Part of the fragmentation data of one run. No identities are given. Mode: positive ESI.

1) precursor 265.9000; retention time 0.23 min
[80.9480 <100>, 162.9914 <67>, 98.9753 <67>, 158.9965 <65>, 82.9451 <60>, 177.0071 <57>, 116.9859 <48>, 144.9808 <42>, 237.0804 <24>, 134.9960 <19>]

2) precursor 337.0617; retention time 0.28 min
[337.0617 <100>, 140.0682 <44>, 204.0245 <29>, 132.0032 <18>, 279.0561 <17>, 203.0767 <16>, 80.9480 <11>, 175.0456 <9>, 138.0525 <7>, 247.0665 <7>]

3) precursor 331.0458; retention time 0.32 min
[287.0547 <100>, 243.0652 <73>, 225.0548 <63>, 331.0483 <63>, 56.9653 <42>, 269.0442 <37>, 305.0653 <33>, 199.0754 <23>, 261.0758 <15>, 164.0230 <13>]

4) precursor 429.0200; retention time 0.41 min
[331.0448 <100>, 287.0549 <60>, 243.0654 <32>, 225.0550 <29>, 305.0657 <24>, 269.0447 <17>, 56.9653 <8>, 199.0758 <6>, 332.0493 <6>, 261.0753 <5>]

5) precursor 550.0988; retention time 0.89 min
[188.0707 <100>, 205.0973 <29>, 146.0601 <18>, 302.0190 <8>, 112.0996 <6>, 346.0093 <5>, 189.0738 <5>, 144.0809 <2>, 159.0916 <1>]

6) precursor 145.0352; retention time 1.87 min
[122.0191 <100>, 84.9598 <14>, 97.0076 <10>, 102.9702 <3>, 118.0650 <2>, 58.0656 <1>, 121.9661 <1>, 118.9429 <1>, 102.0548 <1>, 140.9515 <1>]

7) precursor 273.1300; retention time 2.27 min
[273.1305 <100>, 58.0656 <18>, 81.0699 <5>, 55.0336 <3>]

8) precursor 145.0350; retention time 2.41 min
[122.0192 <100>, 84.9598 <14>, 97.0076 <11>, 121.9661 <5>, 102.9700 <3>, 104.0087 <1>, 118.0650 <1>, 78.9974 <1>]

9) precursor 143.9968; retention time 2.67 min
[84.9598 <100>, 122.0192 <89>, 120.0236 <54>, 102.9702 <27>, 97.0076 <26>, 120.9809 <12>, 121.9662 <11>, 102.9481 <6>, 78.9973 <3>, 83.9298 <2>]

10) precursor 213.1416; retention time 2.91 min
[149.9402 <100>, 213.1420 <80>, 131.9296 <38>, 88.0757 <28>, 129.0477 <23>, 145.0432 <21>, 195.1310 <10>, 197.1102 <9>, 90.9030 <8>, 141.0002 <7>]

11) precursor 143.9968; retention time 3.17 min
[122.0192 <100>, 84.9598 <91>, 120.0235 <60>, 97.0076 <23>, 102.9702 <22>, 121.9659 <15>, 120.9809 <11>, 102.9481 <5>, 88.0757 <5>, 78.9971 <5>]

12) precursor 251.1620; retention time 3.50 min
[251.1613 <100>, 229.0768 <7>, 121.1315 <6>, 72.8951 <5>]

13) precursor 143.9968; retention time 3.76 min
[122.0192 <100>, 84.9598 <93>, 120.0236 <63>, 102.9702 <23>, 97.0075 <22>, 121.9663 <20>, 120.9806 <13>, 79.0179 <5>, 120.9651 <3>, 56.9652 <3>]

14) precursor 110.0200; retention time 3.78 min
[87.0041 <100>, 96.0093 <13>, 67.0545 <6>, 77.9989 <4>, 72.9374 <4>, 81.0698 <3>, 88.0041 <2>, 86.0066 <2>, 90.9478 <2>, 55.0548 <1>]

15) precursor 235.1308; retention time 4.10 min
[235.1312 <100>, 193.9305 <41>, 211.9409 <37>, 102.0550 <13>, 188.9247 <13>, 111.8986 <6>]

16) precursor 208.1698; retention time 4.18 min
[84.9599 <100>, 208.1695 <99>, 143.9968 <30>, 102.9703 <22>, 149.0600 <13>, 125.9864 <6>, 120.9811 <5>, 163.2090 <3>, 163.1118 <3>, 117.0957 <2>]

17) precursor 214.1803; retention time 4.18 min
[149.9405 <100>, 131.9298 <37>, 90.9033 <13>, 167.9507 <5>, 88.0759 <5>, 173.0013 <4>, 141.0005 <4>, 145.0430 <3>, 176.9386 <3>, 131.9742 <3>]

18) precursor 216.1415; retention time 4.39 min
[151.9375 <100>, 216.1413 <94>, 133.9269 <29>, 92.0527 <10>, 176.1466 <8>, 92.9001 <7>, 60.9144 <4>]

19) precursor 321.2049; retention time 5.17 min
[321.2047 <100>, 274.8550 <18>, 303.2084 <8>, 178.0002 <6>]

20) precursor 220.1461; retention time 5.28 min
[156.9695 <100>, 138.9588 <26>, 113.9637 <15>, 72.9373 <9>, 90.9478 <4>, 131.9746 <4>, 220.1466 <4>, 133.9531 <4>, 179.9851 <3>, 84.9598 <3>]

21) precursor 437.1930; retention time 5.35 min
[437.1944 <100>, 263.9483 <19>, 86.0065 <3>]

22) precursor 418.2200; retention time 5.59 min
[119.0855 <100>, 120.0888 <75>, 121.0922 <16>, 140.0376 <4>]

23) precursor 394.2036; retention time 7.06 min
[371.1884 <100>, 353.1779 <57>, 351.1631 <20>, 372.1913 <5>, 354.1811 <4>, 338.8198 <3>, 369.1710 <3>, 252.7740 <3>, 167.9185 <3>, 140.0381 <2>]

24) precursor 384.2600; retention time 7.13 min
[348.2874 <100>, 112.0995 <13>, 302.0213 <9>, 252.9549 <7>, 246.1300 <7>, 155.1011 <7>, 154.8942 <6>, 89.0905 <6>]

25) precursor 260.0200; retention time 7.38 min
[237.0054 <100>, 129.0182 <49>, 144.9588 <30>, 132.9580 <24>, 188.9839 <18>, 162.9689 <9>, 150.9687 <6>, 260.0199 <6>, 90.9478 <6>, 208.8813 <5>]

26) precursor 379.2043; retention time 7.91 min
[315.1614 <100>, 333.1727 <58>, 295.1362 <24>, 293.1201 <16>, 297.1517 <16>, 313.1460 <14>, 316.1643 <6>, 149.9780 <4>, 328.6542 <4>, 338.1796 <4>]

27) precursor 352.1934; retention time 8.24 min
[329.1771 <100>, 347.1881 <48>, 309.1506 <47>, 307.1344 <38>, 327.1643 <27>, 311.1672 <9>, 330.1803 <8>, 72.9374 <8>, 90.9479 <5>, 325.1439 <5>]

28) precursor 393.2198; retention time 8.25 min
[329.1772 <100>, 347.1880 <50>, 309.1507 <29>, 307.1351 <20>, 327.1616 <20>, 311.1659 <18>, 330.1798 <8>, 325.1465 <7>, 72.9374 <5>, 348.1913 <4>]

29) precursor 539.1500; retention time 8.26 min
[475.1078 <100>, 493.1206 <25>, 457.0970 <19>, 419.1163 <19>, 329.1767 <17>, 476.1102 <9>, 327.1587 <6>, 309.1494 <6>, 347.1909 <6>, 170.8717 <4>]

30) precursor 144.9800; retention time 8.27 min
[121.9661 <100>, 62.9295 <21>, 103.9555 <11>, 144.9821 <3>, 122.9700 <1>, 80.9395 <1>]

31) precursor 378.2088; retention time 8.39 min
[337.1823 <100>, 355.1934 <100>, 335.1668 <58>, 333.1513 <15>, 353.1795 <11>, 356.1984 <7>, 90.9476 <6>, 72.9375 <6>, 218.8680 <5>, 265.0873 <4>]

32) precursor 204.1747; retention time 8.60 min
[113.9637 <100>, 131.9742 <53>, 204.1747 <40>, 154.9902 <10>, 72.9374 <7>, 112.9667 <3>, 90.9477 <3>, 130.9770 <1>]

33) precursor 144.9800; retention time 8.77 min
[121.9662 <100>, 62.9295 <19>, 103.9556 <13>, 144.9822 <3>, 122.9698 <1>]

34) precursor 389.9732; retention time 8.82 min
[291.9726 <100>, 132.0033 <94>, 301.9936 <61>, 146.0188 <58>, 345.9837 <55>, 279.0033 <45>, 273.9620 <44>, 389.9729 <41>, 321.9836 <35>, 253.0246 <22>]

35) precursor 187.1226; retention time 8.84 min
[187.1227 <100>, 88.0217 <15>, 123.9645 <12>, 122.9640 <4>, 83.0854 <2>, 144.1914 <1>, 137.8201 <1>]

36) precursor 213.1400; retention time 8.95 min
[149.9405 <100>, 131.9297 <34>, 213.1413 <31>, 145.0427 <11>, 90.9033 <10>, 172.9566 <7>, 129.0480 <7>, 195.1314 <6>, 167.9506 <5>, 148.9436 <5>]

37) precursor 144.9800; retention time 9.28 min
[121.9661 <100>, 62.9294 <19>, 103.9555 <11>, 144.9821 <3>, 122.9698 <1>]

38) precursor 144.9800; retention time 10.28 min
[121.9661 <100>, 62.9294 <20>, 103.9556 <11>, 144.9822 <3>]

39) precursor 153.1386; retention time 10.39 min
[153.1384 <100>, 89.0017 <12>, 88.0042 <8>, 97.0093 <7>, 112.0180 <6>, 74.0052 <4>]

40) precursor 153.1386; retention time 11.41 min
[153.1387 <100>, 89.0018 <15>, 98.0073 <8>, 117.9596 <5>, 141.1041 <4>, 92.1246 <4>, 108.9682 <3>]

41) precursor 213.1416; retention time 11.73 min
[213.1417 <100>, 145.0426 <37>, 149.9405 <30>, 129.0478 <24>, 195.1311 <20>, 197.1102 <11>, 131.9297 <9>, 131.0269 <7>, 179.0999 <4>, 172.9552 <3>]

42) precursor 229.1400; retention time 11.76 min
[211.1260 <100>, 229.1366 <18>, 153.1387 <7>, 212.1273 <6>, 207.0008 <2>, 148.0867 <1>, 179.0067 <1>]

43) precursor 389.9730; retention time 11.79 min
[291.9724 <100>, 132.0031 <84>, 301.9930 <67>, 345.9835 <58>, 279.0034 <46>, 146.0187 <42>, 273.9618 <39>, 389.9727 <39>, 321.9834 <37>, 204.9408 <18>]

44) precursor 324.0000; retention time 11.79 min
[264.9879 <100>, 198.9536 <22>, 324.0013 <21>, 239.0088 <20>, 196.9980 <17>, 158.9587 <16>, 212.9694 <15>, 238.0011 <13>, 181.9508 <12>, 282.9995 <11>]

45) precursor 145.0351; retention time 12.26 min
[122.0192 <100>, 121.9661 <33>, 97.0076 <11>, 84.9598 <8>, 62.9294 <7>, 126.9553 <4>, 103.9556 <3>, 104.0085 <2>, 123.0227 <1>, 145.0355 <1>]

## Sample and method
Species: Rattus norvegicus
Instrument: Q Exactive
Study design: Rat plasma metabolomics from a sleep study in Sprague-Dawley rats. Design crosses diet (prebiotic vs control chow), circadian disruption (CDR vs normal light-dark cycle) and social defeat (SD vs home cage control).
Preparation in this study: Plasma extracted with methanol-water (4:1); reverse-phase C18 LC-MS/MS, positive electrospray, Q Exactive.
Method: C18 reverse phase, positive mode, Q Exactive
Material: blood plasma
Extract: methanol-water (4:1)
Latitude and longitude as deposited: 40.10 N, 102.50 W
Treatment: control diet
Time: day 60
Light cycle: normal light-dark
Strain: Sprague-Dawley
Project: ONR Primary - Rat - plasma
Keywords: GNPS, ONR, sleep, metabolomics
